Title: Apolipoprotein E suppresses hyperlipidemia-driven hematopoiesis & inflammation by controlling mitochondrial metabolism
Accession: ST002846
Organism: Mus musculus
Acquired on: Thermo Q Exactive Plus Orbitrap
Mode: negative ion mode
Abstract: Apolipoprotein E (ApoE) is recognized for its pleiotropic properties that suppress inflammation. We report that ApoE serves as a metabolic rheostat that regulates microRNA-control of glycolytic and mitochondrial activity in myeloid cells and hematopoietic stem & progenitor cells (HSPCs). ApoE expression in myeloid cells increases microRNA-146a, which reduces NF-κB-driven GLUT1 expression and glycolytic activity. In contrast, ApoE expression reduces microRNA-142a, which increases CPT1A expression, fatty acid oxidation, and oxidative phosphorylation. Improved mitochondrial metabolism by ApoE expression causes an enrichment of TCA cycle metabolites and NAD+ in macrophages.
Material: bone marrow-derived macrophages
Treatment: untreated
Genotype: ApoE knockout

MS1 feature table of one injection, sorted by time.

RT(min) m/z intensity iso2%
6.03 214.145 6.5e4 -
6.03 123.012 6.0e4 -
6.03 169.834 6.0e4 -
6.03 361.187 5.3e4 -
6.03 287.994 4.6e4 -
6.03 154.948 4.3e4 -
6.03 130.041 4.1e4 -
6.06 227.093 9.0e5 -
6.06 161.082 8.4e5 -
6.06 201.077 6.4e5 -
6.06 219.124 5.4e5 -
6.06 179.035 2.3e5 -
6.06 213.077 2.2e5 -
6.06 141.092 2.0e5 -
6.06 185.046 1.9e5 -
6.06 247.119 1.5e5 -
6.06 221.082 1.1e5 -
6.06 232.979 1.0e5 -
6.06 333.192 9.9e4 -
6.06 180.038 8.4e4 -
6.06 297.102 7.7e4 -
6.06 319.177 7.4e4 -
6.06 262.138 6.1e4 -
6.06 181.087 6.1e4 -
6.06 247.155 6.0e4 -
6.06 281.106 5.7e4 -
6.06 261.171 5.5e4 -
6.06 138.056 4.1e4 -
6.06 152.987 3.9e4 -
6.09 126.056 1.0e6 -
6.09 193.087 8.2e5 -
6.09 163.018 4.4e5 -
6.09 191.093 2.5e5 -
6.09 300.068 1.8e5 -
6.09 245.103 1.6e5 -
6.09 342.079 9.8e4 -
6.09 261.098 9.1e4 -
6.09 259.082 8.6e4 -
6.09 273.098 7.3e4 -
6.09 171.987 6.8e4 -
6.09 329.161 6.3e4 -
6.09 281.070 5.0e4 -
6.09 239.053 4.0e4 -
6.12 217.108 6.6e5 -
6.12 215.129 2.9e5 -
6.12 295.086 2.8e5 -
6.12 398.105 1.6e5 -
6.12 233.140 1.6e5 -
6.12 128.010 1.3e5 -
6.12 347.172 7.2e4 -
6.12 132.038 6.0e4 -
6.12 327.087 5.5e4 -
6.12 305.161 4.8e4 -
6.12 343.140 4.7e4 -
6.12 110.025 4.4e4 -
6.12 287.187 4.1e4 -
6.12 401.105 3.9e4 -
6.14 250.982 5.7e5 -
6.14 173.046 4.5e5 -
6.14 241.085 1.7e5 -
6.14 119.040 8.3e4 -
6.14 197.049 8.0e4 -
6.14 263.114 6.6e4 -
6.14 249.098 6.6e4 -
6.14 164.003 5.4e4 -
6.14 220.127 5.3e4 -
6.14 289.166 5.2e4 -
6.14 176.981 3.4e4 -
6.17 203.056 3.5e5 -
6.17 125.900 3.2e5 -
6.17 113.061 2.9e5 -
6.17 219.088 2.1e5 -
6.17 136.007 1.5e5 -
6.17 172.098 1.4e5 -
6.17 169.012 1.3e5 -
6.17 190.117 1.3e5 -
6.17 277.096 1.2e5 -
6.17 303.145 1.1e5 -
6.17 247.082 9.1e4 -
6.17 113.024 9.0e4 -
6.17 202.109 9.0e4 -
6.17 204.132 8.4e4 -
6.17 303.067 7.3e4 -
6.17 186.077 6.8e4 -
6.17 253.039 6.4e4 -
6.17 343.213 5.3e4 -
6.17 83.051 5.1e4 -
6.17 201.041 5.1e4 -
6.17 232.091 4.5e4 -
6.20 175.098 6.7e5 -
6.20 217.072 4.7e5 -
6.20 114.936 2.3e5 -
6.20 112.986 2.1e5 -
6.20 363.112 1.7e5 -
6.20 141.012 1.3e5 -
6.20 335.172 1.3e5 -
6.20 229.089 8.9e4 -
6.20 103.004 5.4e4 -
6.20 401.086 5.4e4 -
6.20 193.028 5.2e4 -
